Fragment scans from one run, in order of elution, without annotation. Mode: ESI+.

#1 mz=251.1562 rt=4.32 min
strong (>30%): 245.1105 138.0550 215.1445 144.0947 191.1086 245.0794 107.9290 249.1536 225.9651 205.1563 249.1338 190.0837 249.1439 136.0627 233.0629 155.8357 193.1142

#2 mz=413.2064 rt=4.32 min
strong (>30%): 411.2503 121.0705 171.0999 197.0896 233.0842 399.0692 184.0757 301.1322 165.0902 395.2495 168.9976 333.1099 368.1392 397.2582 399.2243 411.1594 379.2429 278.1405 277.9413 357.2344 119.0880 242.1189 291.1722 192.1418 133.1027 144.1066 378.2164 277.2218

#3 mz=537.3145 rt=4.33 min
strong (>30%): 535.2959 535.3199 535.3033 535.3124 490.2460 307.1510 503.3191 508.3955 237.1523 366.1408 191.0673 364.2049 519.2837 522.2252 361.1536 307.1824 521.3577 179.0766 351.2146 485.3271 267.1577 305.1381 337.1023 393.2209 503.2700 476.2454 507.4849 281.1293

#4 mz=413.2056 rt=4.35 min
strong (>30%): 411.1950 267.0896 99.0426 163.8931 264.0763 127.0693 357.0804 153.0851 185.1413 246.1463 396.6914 411.0464 232.0827 364.1064 181.0558 395.2458 253.1401 359.2123 346.1455 231.1600 306.1544 297.1633 395.1152 395.2780 136.1139 290.0629 381.2263 279.2039

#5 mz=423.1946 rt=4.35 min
strong (>30%): 421.1829 251.1584 421.2526 78.0421 211.0914 216.1004 208.1292 177.0477 407.1937 229.1478 420.6574 91.0556 135.0756 212.1830 378.1935 213.1031 241.1136 249.0527 261.1508 179.0821 207.1340 235.1400 377.1259 253.1021 177.8324 265.1220 283.0918 311.1441

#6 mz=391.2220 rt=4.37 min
strong (>30%): 373.2271 389.1877 355.2151 288.7291 374.2237 381.1995 245.1348 299.1466 373.3287 374.2298 207.1227 358.1609
medium (5-30%): 215.1799 135.1174 314.2875 372.0223 203.1206 389.2246 91.0556 265.1061 277.2222 213.0945 355.1877 377.6985 388.7246 205.1310 232.1375 217.1464

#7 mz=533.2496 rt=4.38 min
strong (>30%): 531.2613 531.2988 383.0982 530.3123 294.1622 301.1001 144.1093 472.1158 286.1510 413.2084 419.2343 292.0836 279.1576 321.1700 183.0621 377.1092 514.3238 204.1516 251.1550 432.2896 479.3394 227.1338 261.1061 530.2710 242.0915 290.1581 307.1532 460.2339

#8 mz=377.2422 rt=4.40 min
strong (>30%): 359.2390 217.1391 169.2126 166.8828 143.1146 198.1923 335.1732 260.9484 158.1101 209.0721 257.1491 195.0998 199.1304 315.2372 103.0532
medium (5-30%): 355.1125 359.1823 345.1873 315.1206 207.0968 368.1129 375.1908 235.1919 261.1799 277.1458 242.2152 267.2036 289.8935

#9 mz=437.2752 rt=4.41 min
strong (>30%): 435.2678 125.0536 306.1892 259.1252
medium (5-30%): 393.1909 402.0970 435.1840 417.1770 434.1949 140.0477 232.1463 251.1621 266.0887 109.1047 209.8786 217.1227 223.0992 265.1382 95.0857 177.1748 217.8506 419.2380 293.3500 331.1043 417.2557 420.2370 272.9503 277.1159

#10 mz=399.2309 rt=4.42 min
strong (>30%): 399.2350 397.2128 144.1426 214.0164
medium (5-30%): 121.1062 217.0787 335.2131 255.1072 352.2040 381.2069 304.1969 391.1885 323.1775 135.0825 200.1022 203.0608 289.1991 267.1546 367.1053 183.1023 207.1569 259.1701 383.2147 347.2351 397.3299 311.0423 355.2249 357.3249

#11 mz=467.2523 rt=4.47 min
strong (>30%): 251.1221 465.2456 163.0839 221.0588 221.7755 231.7646 151.1117 203.0496 297.1053 303.0665 218.0448 368.1779 226.9599 238.7646 261.1071 211.0974 241.1478 451.2576 307.1515 432.6621 245.1452 325.1487 354.8351 207.0883 266.1404 377.2615 125.0960 294.8453

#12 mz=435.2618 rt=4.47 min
strong (>30%): 435.2682 433.2528
medium (5-30%): 169.1221 135.0919 270.0940 285.8548 418.1957 308.1185 77.0065 129.1148 233.0208 313.0995 227.1278 233.1180 226.0882 306.1338 389.2034 319.1472 246.0747 151.0359 234.1950 292.1924 414.6784 207.0654 213.1105 291.1692 357.0845 377.2113

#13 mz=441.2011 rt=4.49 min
strong (>30%): 302.1525 232.1314 432.1696 372.2488 191.0952 192.9679 187.1428 251.2407 438.1775 299.8492 427.6549 238.1223 181.1122 434.7055 121.0663 269.1822 309.1185 215.0398 227.1548 267.1223 353.1089 151.0726 439.2630 425.3079 439.2325 228.9703 368.2658 261.1093

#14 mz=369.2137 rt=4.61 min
strong (>30%): 367.2087 358.2096 279.8661 317.1305 329.0215 226.0999 135.0686 172.1221 296.1588 239.0966 256.1446 351.1776 249.1438 320.1539
medium (5-30%): 201.1481 205.1223 262.8519 242.9436 351.2447 277.1656 101.0593 233.1694 338.0688 366.2668 367.1354 193.0866 261.1102 325.1627

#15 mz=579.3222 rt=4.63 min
strong (>30%): 577.3388 579.3158 221.9322 397.2066 559.3069 181.0851 97.0383 524.3286 251.1204 349.2070 365.1399 270.0837 541.4056 127.0894 283.1418 577.2125 577.2623 255.1293 321.1088 337.1982 513.2357 123.0451 338.1893 419.1806 565.2631 522.3070 564.2130 263.1648

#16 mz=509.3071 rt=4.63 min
strong (>30%): 507.2485 507.2959 509.3071 180.0784 498.1571 325.7549 435.2735 134.9992 506.2838 455.2382 193.1335 489.1625 249.0713 493.2472 249.1436 308.2228 147.1135 178.9435 506.3343 137.0535 227.0585 280.1190 221.1472 227.0974 469.2435 483.1284 162.0660 251.1141

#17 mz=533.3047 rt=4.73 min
strong (>30%): 533.3108 531.2814
medium (5-30%): 306.1091 329.1716 237.0820 247.0746 353.1048 139.0719 435.1451 247.1340 375.2150 291.0331 337.1253 455.2342 517.3150 248.1394 359.1217 517.2679 291.1595 299.1566 136.1162 498.3530 521.1390 531.7151 417.2068 520.0037 177.0582 283.1822

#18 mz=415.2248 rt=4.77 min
strong (>30%): 397.2250 413.1775 123.0496 227.1249 171.0973 413.2262 295.1628 103.0639 387.2147 189.1163 385.1339 283.1285 397.1869 247.0995 286.1338 359.2348 410.4452 119.0772 256.0776 234.0820 336.2231 106.9717 310.2178 329.2308 362.2969 136.0837 189.0889 251.1236

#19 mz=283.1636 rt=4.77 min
strong (>30%): 107.0488 283.1611
medium (5-30%): 239.1027 263.1358 189.1248 109.0672 247.1715 173.0529 235.1704 265.1381 108.0573 223.1318 113.0608 147.0774 219.2128 125.0936 266.2282 132.9971 265.1867 276.0268 280.0724 281.1327 121.0706 249.0871

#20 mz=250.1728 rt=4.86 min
strong (>30%): 121.0641 149.1038 217.1052 248.1487 148.8084 159.0801 135.0780 191.1005 142.0878 148.9881 248.2399 232.1404 174.9854 248.0549

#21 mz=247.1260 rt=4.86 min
strong (>30%): 247.1296 135.0508 202.0949
medium (5-30%): 228.1036 189.0918 245.1108 109.0652 135.0849 165.0596 231.1347 165.0213 229.1057 202.2109

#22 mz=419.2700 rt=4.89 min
strong (>30%): 419.2729 417.2272
medium (5-30%): 113.0608 358.1494 417.1284 187.0746 399.2445 396.0416 191.1032 401.2593 191.0812 290.1883 231.1376 309.1182 151.0333 193.1254 404.1911 169.0831 278.1739 388.4260 399.2922 295.2245 357.1349 157.1280 227.1276 395.1192 402.2527 375.2035

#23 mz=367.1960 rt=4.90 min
strong (>30%): 365.1379
medium (5-30%): 365.2449 365.1802 128.9067 193.1088 337.6554 347.2685 221.0734 348.1518 347.2203 131.0806 297.2422 326.0822 364.2849 157.1130 281.0360 285.1618 364.9919 233.9116 238.1681
weak (<5%): 283.1688 309.2547 159.1177 293.8548 325.1269 285.1382 333.1937 222.9684

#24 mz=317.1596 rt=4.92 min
strong (>30%): 149.0625 150.0627 315.1655 269.2799 247.1435 315.2679 122.0955 297.2388 300.2179 183.1077 105.0374 209.9421 278.0876 297.1530 302.2595 254.0974 315.2164 253.1338 115.9081 227.2177 250.1848 264.0181
medium (5-30%): 223.1468 279.2438 293.0945 118.0586

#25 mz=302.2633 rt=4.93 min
strong (>30%): 266.2468 236.2369 284.2583
medium (5-30%): 248.2352 267.2508 254.2656 268.2750 183.1721 137.0607 143.0812 216.1122 237.2231 266.2810 163.1652 223.2033 184.0786 201.9534 214.8879 285.2607 238.2388 106.0618 110.0590 264.2303 165.1594 234.2192 221.1533 259.1670 284.2249

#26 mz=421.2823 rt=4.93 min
strong (>30%): 419.2339 419.2758 419.1990
medium (5-30%): 401.3112 405.2402 418.1955 163.0686 286.0364 331.1370 169.1323 267.1092 373.2039 377.1917 249.1847 285.1047 404.2032 235.1156 249.1407 375.2344 401.2355 419.1199 387.2032 401.1996 331.2058 287.1753 165.0878 227.1307 276.1229

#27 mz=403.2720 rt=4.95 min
strong (>30%): 226.2174 270.2407
medium (5-30%): 112.0029 78.8936 293.1687 259.1602 163.1116 271.2462 387.1989 125.1069 325.2234 388.1315 291.1823 401.3068 125.8761 367.2422 119.0880 361.1697 386.1969 158.1474 401.1752 243.1544 401.2032 181.0155 228.2296 343.2224 223.1109 257.1232

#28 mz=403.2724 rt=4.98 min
strong (>30%): 226.2165
medium (5-30%): 270.2432 227.2187 271.2458 343.1817 392.4290 135.1772 294.1718 357.1364 226.2463 260.1897 291.1635 213.7949 251.1234 119.1574 225.7377 385.2469 387.2623 108.9341 217.1606 132.0644 282.1311 226.0667 311.1872 369.2488 401.2385 171.1050 243.1572

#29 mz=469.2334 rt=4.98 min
strong (>30%): 469.2376
medium (5-30%): 467.2472 206.2495 137.0581 337.1266 325.6973 433.2575 433.2850 183.0294 305.2214 451.3394 214.9985 255.1355 426.2721 209.1178 431.2382 239.0686 183.1021 184.1269 340.0988 247.2996 309.2053 379.2659 466.2473 135.0014 153.0874 205.1591 325.1623

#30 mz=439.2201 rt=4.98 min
strong (>30%): 436.2691 437.2794 127.8601 331.1474 437.1918 156.1015 360.1669 276.1985 338.1489 105.0658 197.1202 353.1343 386.0560 419.0826 363.1950 121.0398 135.0800 229.0813 253.1492 419.2782 271.1707
medium (5-30%): 128.9427 143.1215 308.1423 419.2049 253.0859 422.8232 164.0764

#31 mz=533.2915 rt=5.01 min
strong (>30%): 531.2979 244.9952 355.1721 478.2812 497.2292 311.0877 251.1456 184.0703 413.2118 368.7237 388.1473 138.0620 205.0908 319.1467 294.1344 342.1686 351.0543 258.7696 241.0795 511.0242 262.1100 531.2170 233.1146 363.2180 438.1351 261.1057 419.2458 531.3447

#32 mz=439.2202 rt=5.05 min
strong (>30%): 436.2723 437.2797 437.2399 371.9145 141.0552 397.6950 121.0619 129.0739 376.6816 219.1717 342.1984 437.2271 117.0702 201.1565 293.0910 146.0365 401.3072 406.2424 133.1005 207.0653 257.1458 300.1179 403.2473 227.0257 227.1187 291.2233 238.0668 249.1469

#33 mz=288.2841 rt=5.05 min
strong (>30%): 288.2880
medium (5-30%): 217.1785 242.2492 237.2261 259.0964 226.1239 245.0889 172.8723 244.1177 281.1495 254.2465 235.1705 197.0590 241.2342 217.0875 272.2564 247.0840 271.2110 241.1786 133.8225 268.0174 100.8913 189.0836 209.8873 227.0617 219.2571

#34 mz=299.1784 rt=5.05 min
strong (>30%): 299.1822
medium (5-30%): 240.2403 144.9682 181.0880 243.2043 135.1149 121.1078 181.1603 92.0764 124.0119 257.2576 241.1445
weak (<5%): 231.7614 228.0705 250.9913 256.7598 187.0692 146.1857 127.1142

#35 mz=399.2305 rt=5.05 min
strong (>30%): 227.1291 380.2089 317.2191 363.1045 93.0703 211.1232 149.0884 205.1142 125.0981 291.1860 379.2393 397.2802 226.2197 229.1569 307.1443 356.3324 283.1153 358.1343 175.1223 228.1336 364.0912 397.2268 397.2570 367.2197 369.2172 189.0699 234.0121 365.1592

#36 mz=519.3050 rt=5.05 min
strong (>30%): 517.3207 519.2992 351.0471 226.1030 516.8316 161.1073 517.3747 341.2050 498.1754 337.0998 504.3381 319.1647 357.2046 267.1579 360.2165 381.1836 84.9161 480.9658 501.2810 187.2407 193.1364 296.1212 482.2106 380.2128 131.0783 249.1563 438.6772 241.0827

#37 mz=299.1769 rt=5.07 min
strong (>30%): 153.0999 216.2204 187.9604 197.1177 263.2038 275.0292 96.9815 279.2339 131.0783 150.1004 251.1206 111.9799 257.2608 218.1416 241.2249 243.0739 183.1346 240.2059 297.1756 297.2011 240.9684 254.2528 236.1696 237.7475

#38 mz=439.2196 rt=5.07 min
strong (>30%): 437.2769 336.0847 377.6982 307.1478 405.2682 422.2101 378.8712 196.9892 291.1350 201.1311 211.0654 219.0980 221.1296 391.2043 239.1675 436.2749 355.2587 421.2618 171.1521 338.2372 341.2087 169.1245 225.1015 365.2429 419.2136 437.2160 387.2541 437.6607

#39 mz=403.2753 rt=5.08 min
strong (>30%): 226.2170 227.2214
medium (5-30%): 245.0702 369.2401 270.2403 254.8149 330.2466 246.8025 401.2107 213.1031 271.2525 355.1349 387.2462 105.1312 227.1237 385.2826 401.1079 197.0171 310.1830 333.1974 386.1973 268.1869 367.2045 215.1418 367.2464 401.2268 178.9410 231.1255

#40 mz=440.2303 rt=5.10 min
strong (>30%): 440.2364 234.7770 330.1309 403.2693 438.1708 180.0343 421.2210 319.1221 437.2403 105.0680 197.1205 250.0872 193.0535 238.0791 285.2223 318.0670 373.2054 329.2419 329.1010 323.1883 437.1945 438.2974 191.1391 300.1145 347.1647 438.2684 437.7523 220.0684

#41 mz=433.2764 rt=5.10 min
strong (>30%): 227.1307 111.0803 265.1448 415.2697 121.0575 109.1151 255.0596 319.1896 235.0912 415.3512 189.1091 192.0785 317.1542 197.0842 209.1584 365.1897 181.1282 291.1690 295.1015 333.1683 337.1875 399.2167 424.3558 278.1839 417.3168 395.2808 402.1370 431.1926

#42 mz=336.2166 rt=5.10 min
strong (>30%): 334.2886 334.1778 279.1208 321.2090 220.1393 317.1766 255.0691 262.2553 132.9306 145.1000 109.0964 190.0976 225.1134 273.0458 258.0979 320.2359 277.0994 165.1236 237.0974 303.7805 188.1678 303.1564 317.2192 120.0980 279.1490 266.0855 293.1763 270.2181

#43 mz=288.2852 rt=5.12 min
strong (>30%): 288.2887
medium (5-30%): 254.2464 199.1544 209.0892 130.9985 286.2921 245.0874 171.1156 106.0823 222.1014 266.1438 242.1159 229.0784 191.1857 159.1277 250.9029
weak (<5%): 116.1031

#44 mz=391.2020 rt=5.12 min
strong (>30%): 278.7882 281.2595 277.0959 188.0258 233.0083 247.1653 303.1701 384.2556 190.1194 262.8712 279.1680 353.1271 265.0798 347.1830 361.1878 233.1481 389.2442 201.1480 335.2312 333.1972 366.2362 141.0883 311.1862 325.1339 371.2467 389.2714 221.0822 385.2121

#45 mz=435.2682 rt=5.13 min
strong (>30%): 435.2699 433.2527
medium (5-30%): 250.1311 189.0753 416.9385 349.1737 274.0826 245.1286 415.2309 379.2042 412.0884 398.1475 315.0073 291.1587 333.2336 401.0638 335.1875 239.0904 209.1526 418.2156 375.1648 403.3750 403.7589 336.2122 263.1649 361.2105 225.1044 365.1324

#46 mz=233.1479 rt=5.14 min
strong (>30%): 192.1447 192.9401 118.0608 128.9564
medium (5-30%): 99.1100

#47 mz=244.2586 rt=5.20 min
strong (>30%): 227.2033 117.1262 185.1792 198.9831 160.9355 201.1451 119.0924 226.1088 136.9860 135.0536 144.0589 195.0635 198.1641 162.0939 149.0974
medium (5-30%): 201.0633 211.8873 196.9249

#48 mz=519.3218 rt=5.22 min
strong (>30%): 519.3217 517.3012
medium (5-30%): 342.2828 456.0837 461.2727 425.2744 362.1984 153.0949 516.3336 345.2202 444.9354 462.0368 281.1293 329.1766 499.3351 475.2686 309.2020 229.1567 232.1129 403.2030 446.2042 243.8222 312.1207 323.1451 427.2427 492.2488 122.0624 304.1064

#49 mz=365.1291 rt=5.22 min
strong (>30%): 365.1340
medium (5-30%): 339.0721 109.0610 268.1248 358.2546 282.9945 252.8265 363.2350 243.1079 309.1495 305.1729 347.2534 163.0303 139.0507 167.0652 350.2381 100.9252 266.1145 260.0968
weak (<5%): 207.1138 312.2438 329.2849 321.1909 347.2163 305.1972 344.6805 150.8401

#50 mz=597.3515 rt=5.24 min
strong (>30%): 597.3573 595.3268 264.1440 427.1521 515.2576 235.1642 138.9873 527.3042 594.3365 594.3903 595.2923 273.2461 381.1871 413.2077 285.0876 513.9438 246.8930 290.9684 324.8646 213.1116 242.1622 199.0335 338.1198 338.2698 440.2372 467.9380 509.1945 579.3040

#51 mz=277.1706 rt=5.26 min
strong (>30%): 163.1523 275.2747 192.0590 202.0862 95.0876 171.1441 180.0741 275.1445 193.9670 261.1860 266.2930 160.9859 245.1417
medium (5-30%): 142.0544 164.1071 225.1311 225.2267 97.0658 149.0293

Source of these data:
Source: Homo sapiens
Acquired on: maXis
Extract: ethanol-water (1:1)
Method: electrospray ionization (positive), C18 reverse phase, maXis Impact
Material: skin swab
Clinical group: healthy
Dataset: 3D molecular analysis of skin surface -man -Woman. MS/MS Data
